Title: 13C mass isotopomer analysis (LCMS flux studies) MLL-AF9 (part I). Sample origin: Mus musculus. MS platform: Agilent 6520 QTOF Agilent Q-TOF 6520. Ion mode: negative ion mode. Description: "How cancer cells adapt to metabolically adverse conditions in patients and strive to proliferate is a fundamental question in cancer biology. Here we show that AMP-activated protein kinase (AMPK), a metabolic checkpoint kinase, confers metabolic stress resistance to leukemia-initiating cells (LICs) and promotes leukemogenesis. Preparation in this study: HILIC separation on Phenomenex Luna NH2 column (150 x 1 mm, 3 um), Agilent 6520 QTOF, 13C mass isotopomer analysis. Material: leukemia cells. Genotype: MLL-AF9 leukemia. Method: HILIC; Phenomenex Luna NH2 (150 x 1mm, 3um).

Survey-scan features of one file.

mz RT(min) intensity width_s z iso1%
517.149 2.92 1.5e3 62 - -
321.075 2.92 1.5e3 35 - -
365.251 2.92 1.4e3 13 - -
905.569 2.92 1.4e3 7 - -
200.055 2.92 1.4e3 28 - -
362.235 2.92 1.3e3 9 - -
474.378 2.92 1.3e3 9 - -
522.272 2.94 3.3e3 12 - -
539.267 2.94 3.1e3 16 - -
955.568 2.94 1.6e3 11 1 61
554.240 2.96 4.4e3 12 - -
945.630 2.96 3.8e3 8 1 51
706.501 2.96 2.1e3 30 - -
526.208 2.96 2.0e3 8 - -
983.606 2.96 1.3e3 8 - -
223.098 2.97 1.9e3 12 - -
766.530 2.99 1.7e3 27 - -
399.048 2.99 1.6e3 9 - -
806.551 2.99 1.5e3 39 - -
687.609 2.99 1.4e3 17 - -
781.522 2.99 1.4e3 15 - -
807.546 2.99 1.3e3 14 - -
355.284 3.01 5.7e3 10 - -
424.247 3.01 3.7e3 9 1 23
845.625 3.01 3.1e3 13 - -
368.255 3.02 2.4e3 12 - -
388.825 3.02 1.7e3 21 - -
618.476 3.02 1.5e3 14 - -
731.497 3.04 4.6e3 16 - -
705.493 3.04 1.9e3 15 - -
406.252 3.04 1.8e3 14 - -
730.505 3.06 4.6e3 27 - -
763.506 3.06 3.6e3 40 - -
845.535 3.06 3.5e3 13 - -
249.150 3.06 2.9e3 11 - -
269.054 3.06 2.5e3 40 - -
365.242 3.06 1.8e3 10 - -
356.282 3.06 1.3e3 7 - -
372.261 3.06 1.3e3 12 - -
358.242 3.07 3.8e3 5 1 36
710.478 3.07 3.2e3 8 - -
328.235 3.07 2.5e3 12 - -
777.554 3.07 1.8e3 31 1 61
535.343 3.07 1.4e3 16 - -
756.519 3.09 2.9e3 36 - -
696.175 3.09 1.3e3 62 - -
757.511 3.11 3.2e3 20 - -
733.536 3.11 2.3e3 19 - -
711.497 3.11 2.3e3 9 - -
345.097 3.11 1.7e3 19 - -
703.536 3.11 1.7e3 27 - -
709.506 3.12 4.8e3 36 - -
195.068 3.12 2.8e3 13 - -
370.276 3.12 2.6e3 13 - -
783.525 3.12 2.0e3 26 - -
807.537 3.12 1.5e3 23 - -
325.279 3.14 5.4e3 11 - -
466.168 3.14 2.4e3 10 - -
342.247 3.14 1.8e3 12 - -
492.343 3.16 3.0e3 19 - -
353.308 3.16 2.5e3 14 - -
407.350 3.16 2.1e3 11 - -
754.517 3.16 1.7e3 21 - -
416.284 3.16 1.3e3 16 - -
271.096 3.17 3.2e3 9 - -
329.090 3.17 1.3e3 16 - -
305.246 3.19 5.5e3 12 1 20
399.308 3.19 5.2e3 13 1 31
337.309 3.19 2.9e3 15 1 30
381.342 3.19 2.2e3 11 - -
419.322 3.19 1.7e3 15 - -
339.205 3.19 1.5e3 13 - -
395.093 3.19 1.5e3 46 - -
704.509 3.19 1.4e3 11 - -
367.354 3.21 2.1e3 14 - -
601.233 3.21 2.0e3 27 - -
778.540 3.21 1.3e3 14 - -
397.308 3.21 1.2e3 13 - -
297.274 3.22 4.2e3 9 - -
690.427 3.22 3.3e3 8 - -
365.260 3.22 3.1e3 12 - -
493.334 3.22 1.8e3 17 - -
809.536 3.22 1.6e3 33 - -
271.227 3.22 1.5e3 13 - -
321.237 3.24 2.5e3 13 1 23
452.334 3.24 2.1e3 6 - -
409.368 3.24 1.6e3 17 - -
512.332 3.24 1.5e3 10 - -
803.468 3.24 1.5e3 17 - -
181.054 3.24 1.4e3 14 - -
341.224 3.24 1.4e3 9 - -
687.418 3.24 1.3e3 13 - -
317.223 3.24 1.3e3 12 - -
383.351 3.26 5.0e3 13 1 25
721.492 3.26 4.4e3 19 1 41
693.469 3.26 3.8e3 19 1 50
496.348 3.26 3.0e3 10 - -
569.368 3.26 1.9e3 12 - -
711.505 3.26 1.9e3 24 - -
267.231 3.26 1.7e3 14 - -
